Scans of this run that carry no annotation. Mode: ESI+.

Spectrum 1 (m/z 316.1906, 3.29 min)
316.191=100
274.944=24
256.933=6
297.960=4
281.138=4
263.128=3
299.146=2
298.182=2
275.130=2
275.092=1

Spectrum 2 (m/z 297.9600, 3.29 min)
274.944=100
256.934=34
281.138=12
263.127=5
230.138=2
297.960=2

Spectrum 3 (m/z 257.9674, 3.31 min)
234.952=100
257.967=18
252.962=9
216.956=2

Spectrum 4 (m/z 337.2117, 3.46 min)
337.214=100
156.102=64
269.186=45
200.092=28
154.123=23
252.159=20
251.175=18
295.917=16
319.202=13
86.096=8

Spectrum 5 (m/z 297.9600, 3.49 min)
274.944=100
256.934=34
87.044=26
281.145=7
263.127=4
297.960=3

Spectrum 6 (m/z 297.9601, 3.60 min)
274.944=100
256.934=36
281.150=20
263.128=6
245.117=3
297.960=3
217.122=2
263.165=2

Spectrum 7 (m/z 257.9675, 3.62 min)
234.951=100
257.967=19
252.962=8

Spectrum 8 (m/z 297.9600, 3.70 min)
274.944=100
281.138=68
256.934=34
263.127=17
135.080=8
119.086=4
217.122=3
235.133=3
219.138=3
245.117=3

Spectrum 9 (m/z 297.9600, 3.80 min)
274.944=100
256.934=35
281.137=11
263.127=6
245.117=3
297.960=2
217.122=2
279.949=2

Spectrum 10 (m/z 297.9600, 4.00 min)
274.944=100
256.934=35
281.142=17
263.140=13
217.122=8
189.127=6
235.132=6
297.960=3
157.101=3
221.117=3

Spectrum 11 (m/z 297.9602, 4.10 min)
274.944=100
256.934=35
281.138=13
263.128=7
217.122=3
297.961=3
257.135=2
235.133=2
245.117=2
279.950=2

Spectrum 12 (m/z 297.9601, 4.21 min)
274.944=100
256.934=37
281.138=10
263.128=7
217.123=3
245.117=3
279.949=3
297.960=3
235.134=2

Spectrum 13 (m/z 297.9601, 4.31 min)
274.944=100
256.934=35
281.138=12
263.128=7
217.122=3
235.133=3
279.949=3
297.960=2
245.117=2

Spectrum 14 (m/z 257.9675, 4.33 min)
234.952=100
257.968=19
252.962=8
241.144=4
216.956=2

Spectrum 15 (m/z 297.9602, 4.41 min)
274.944=100
256.934=34
281.138=10
263.128=6
297.960=3
279.950=3

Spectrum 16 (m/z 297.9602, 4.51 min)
274.944=100
256.934=36
281.138=18
263.128=8
221.117=7
297.960=3
217.123=3
279.949=3
245.118=3

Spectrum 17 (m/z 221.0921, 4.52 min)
177.102=100
174.985=84
198.001=47
221.093=35
179.990=5
156.974=5
203.119=5
176.107=2
159.092=2

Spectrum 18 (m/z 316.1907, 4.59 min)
316.191=100
274.944=29
256.934=8
297.960=5
217.098=4
275.122=3
298.181=3
281.138=3
280.171=2
211.136=2

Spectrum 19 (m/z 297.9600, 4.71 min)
274.944=100
256.934=35
281.138=20
263.128=7
235.133=5
193.122=3
217.123=3
297.960=3
279.949=3
257.129=3

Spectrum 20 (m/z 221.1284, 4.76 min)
203.118=100
174.985=60
198.001=34
221.129=16
156.974=4
179.990=4

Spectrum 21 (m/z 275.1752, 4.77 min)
234.952=100
275.175=64
233.968=59
257.968=44
251.978=20
161.132=10
252.962=8
256.934=5
256.984=4

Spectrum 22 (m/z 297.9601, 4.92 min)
274.944=100
256.934=36
281.138=18
263.128=9
297.960=3
279.949=3
217.122=3
235.132=3
245.117=3

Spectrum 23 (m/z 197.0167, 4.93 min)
174.001=100
174.985=65
155.990=10
192.011=7
197.017=5
156.974=4
123.080=2

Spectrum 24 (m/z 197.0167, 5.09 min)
174.001=100
174.985=65
155.990=9
192.011=6
197.017=5
156.974=4
123.080=2

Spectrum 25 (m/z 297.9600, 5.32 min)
274.944=100
256.933=34
281.138=7
297.960=4
263.127=3
279.949=3

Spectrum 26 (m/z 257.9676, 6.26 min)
234.952=100
257.968=21
178.123=8
252.962=8

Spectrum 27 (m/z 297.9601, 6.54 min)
274.944=100
256.934=34
280.137=28
184.043=25
180.084=7
297.960=5
279.949=4
156.048=2
281.138=2

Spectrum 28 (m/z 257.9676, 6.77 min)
234.952=100
257.968=22
252.962=9
212.143=3

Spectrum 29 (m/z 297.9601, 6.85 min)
274.944=100
256.933=35
159.080=12
131.085=5
297.959=4
279.949=4
257.057=2
281.138=2

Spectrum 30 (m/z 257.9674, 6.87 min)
234.951=100
257.967=24
252.962=9

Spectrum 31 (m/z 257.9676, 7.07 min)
234.951=100
257.967=22
252.962=8

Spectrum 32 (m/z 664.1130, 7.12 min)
611.065=100
551.099=40
629.076=27
569.110=24
533.086=7
574.114=5
335.164=5
593.050=3
514.822=3

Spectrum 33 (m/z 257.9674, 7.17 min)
234.951=100
257.967=23
252.962=8

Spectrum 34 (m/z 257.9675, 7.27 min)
234.951=100
257.967=24
252.962=8

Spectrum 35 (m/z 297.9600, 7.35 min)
274.944=100
256.934=32
297.959=5
279.949=4
240.102=3

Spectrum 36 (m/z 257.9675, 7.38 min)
234.951=100
257.967=23
252.962=8

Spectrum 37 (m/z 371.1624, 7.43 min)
311.945=100
294.918=63
293.934=43
312.929=24
329.955=12
334.961=8
335.945=7
317.934=5
276.907=3
371.159=3

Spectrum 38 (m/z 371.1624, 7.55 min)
311.945=100
294.918=63
293.934=39
312.929=24
329.955=11
334.961=8
335.945=7
317.934=5
276.907=3
330.175=2

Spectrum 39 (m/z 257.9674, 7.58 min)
234.951=100
257.967=23
252.962=8
123.117=2

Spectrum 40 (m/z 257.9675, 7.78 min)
234.951=100
257.967=25
252.962=9
123.117=3

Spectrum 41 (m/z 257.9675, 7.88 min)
234.951=100
257.967=24
252.962=8

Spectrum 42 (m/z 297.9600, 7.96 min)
274.944=100
256.934=33
297.960=5
279.949=4

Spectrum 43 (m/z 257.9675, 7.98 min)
234.951=100
257.967=24
252.962=8
123.117=2

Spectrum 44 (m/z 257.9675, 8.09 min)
234.951=100
257.967=24
252.962=8

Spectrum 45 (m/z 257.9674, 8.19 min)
234.951=100
257.967=24
252.962=8
223.169=2
217.077=2

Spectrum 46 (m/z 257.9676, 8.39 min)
234.952=100
257.967=25
252.962=8

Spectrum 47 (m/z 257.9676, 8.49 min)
234.951=100
257.967=26
252.962=8
217.077=2

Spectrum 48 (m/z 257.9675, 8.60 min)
234.951=100
257.967=26
252.962=9
226.086=5
240.174=4
217.077=3
172.112=2
146.096=2

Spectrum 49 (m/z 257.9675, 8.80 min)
234.951=100
257.967=24
226.180=9
252.962=8
180.174=2
223.169=2

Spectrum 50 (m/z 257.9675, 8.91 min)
234.951=100
257.967=26
252.962=8
223.169=6
226.180=4
241.179=4
133.101=3
187.148=3
217.078=2

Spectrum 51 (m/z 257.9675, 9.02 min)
234.951=100
257.967=26
252.962=7
217.078=3
226.181=2

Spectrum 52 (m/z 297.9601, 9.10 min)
274.944=100
256.934=33
297.960=7
279.949=6

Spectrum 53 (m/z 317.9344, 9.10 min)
113.060=100
294.919=19
258.965=6
312.928=5
277.178=4
301.181=3
300.197=3
123.081=2

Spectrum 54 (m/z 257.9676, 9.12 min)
234.951=100
257.967=25
252.962=7
217.078=4
226.180=2

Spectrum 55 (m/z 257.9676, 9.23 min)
234.951=100
257.967=28
252.961=9
223.169=4
217.078=4
226.180=3

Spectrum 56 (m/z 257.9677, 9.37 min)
234.951=100
257.967=28
252.961=8
217.078=6
244.163=3
226.179=2
240.269=2

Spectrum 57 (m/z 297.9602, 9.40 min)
274.944=100
256.934=32
297.960=6
279.950=6
263.201=6
257.115=3

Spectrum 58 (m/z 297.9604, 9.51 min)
274.944=100
256.934=33
297.960=7
279.950=5

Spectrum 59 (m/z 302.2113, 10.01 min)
302.209=100
284.294=3
240.269=1
284.199=1
123.080=1
95.085=1
293.237=1
109.101=1
88.075=1
292.741=1

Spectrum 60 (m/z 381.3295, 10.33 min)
381.330=100
145.043=16
129.048=13
363.319=7
365.298=4
347.288=3
131.027=2
113.016=1
147.022=1
121.101=1

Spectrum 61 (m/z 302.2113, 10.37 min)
302.209=100
284.295=3
146.096=1
240.267=1
138.127=1

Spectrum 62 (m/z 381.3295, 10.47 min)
381.330=100
145.043=17
129.048=13
363.319=7
365.299=4
347.288=3
131.027=2
147.022=1
113.016=1
93.070=1

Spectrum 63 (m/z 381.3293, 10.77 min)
381.329=100
145.043=17
129.048=13
363.319=7
365.298=4
347.287=3
131.027=2
147.022=1
113.016=1
345.273=1

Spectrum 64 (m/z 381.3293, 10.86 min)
381.330=100
145.043=18
129.048=13
363.319=7
365.298=4
347.288=3
131.027=2
147.022=1
113.016=1
95.016=1

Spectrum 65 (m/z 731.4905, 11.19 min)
237.079=100
238.080=49
495.266=28
607.391=17
186.149=16
439.202=14
551.325=14
663.456=8
184.073=8
515.383=8

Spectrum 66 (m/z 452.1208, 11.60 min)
138.128=100
452.121=99
290.248=32
288.232=9
416.144=7
324.208=5

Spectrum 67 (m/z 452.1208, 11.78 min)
138.128=100
452.121=100
290.248=29
288.232=9
416.145=5
324.209=5

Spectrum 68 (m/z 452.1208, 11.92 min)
452.121=100
138.128=92
290.248=40
288.232=17
416.144=9
324.209=7
207.162=2
84.081=2

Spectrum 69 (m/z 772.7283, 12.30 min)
210.185=100
227.212=22
491.457=19
474.430=6

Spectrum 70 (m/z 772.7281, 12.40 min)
210.185=100
227.212=24
491.457=18
474.430=7

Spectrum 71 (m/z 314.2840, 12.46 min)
314.284=100
190.122=1

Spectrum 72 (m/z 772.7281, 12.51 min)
210.185=100
227.212=24
491.457=18
474.431=6

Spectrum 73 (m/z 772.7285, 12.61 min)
210.185=100
227.212=23
491.457=18
474.430=6
154.123=2
171.149=2

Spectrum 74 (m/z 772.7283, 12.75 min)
210.185=100
227.212=22
491.457=18
474.430=6
154.123=2

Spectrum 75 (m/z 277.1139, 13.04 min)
277.114=100
245.166=1
188.908=1
84.081=1

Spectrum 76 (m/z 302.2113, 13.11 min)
302.212=100
284.294=2
88.076=2
106.086=2
102.091=1
144.044=1

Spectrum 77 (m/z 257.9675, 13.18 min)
234.951=100
257.967=24
252.962=8
217.078=2

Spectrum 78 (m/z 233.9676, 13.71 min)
233.968=100
217.107=13
187.883=6
210.899=4
216.139=3
155.070=3
173.080=3
199.097=2
137.900=2
162.892=2

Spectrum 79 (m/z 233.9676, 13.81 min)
233.968=100
217.107=9
173.082=4
187.883=3
216.953=3
210.898=3
155.070=3
172.896=2

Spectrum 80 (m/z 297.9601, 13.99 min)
274.944=100
256.934=38
279.915=10
128.953=5
129.957=2

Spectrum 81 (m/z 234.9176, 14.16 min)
128.953=100
216.954=12
234.921=2

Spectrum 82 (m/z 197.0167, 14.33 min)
174.001=100
174.985=65
155.990=9
128.953=9
192.011=8
156.974=4

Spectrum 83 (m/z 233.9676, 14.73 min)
233.968=100
217.107=10
173.080=4
216.954=3
193.083=2
155.070=2
210.898=2
199.097=2
175.076=2
158.984=1

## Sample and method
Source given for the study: environmental samples
MS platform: Q Exactive
Material: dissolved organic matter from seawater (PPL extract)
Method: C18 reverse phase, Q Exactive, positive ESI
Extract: solid phase extraction (PPL), methanol
Study: Lab ETNP 2017 and 2018
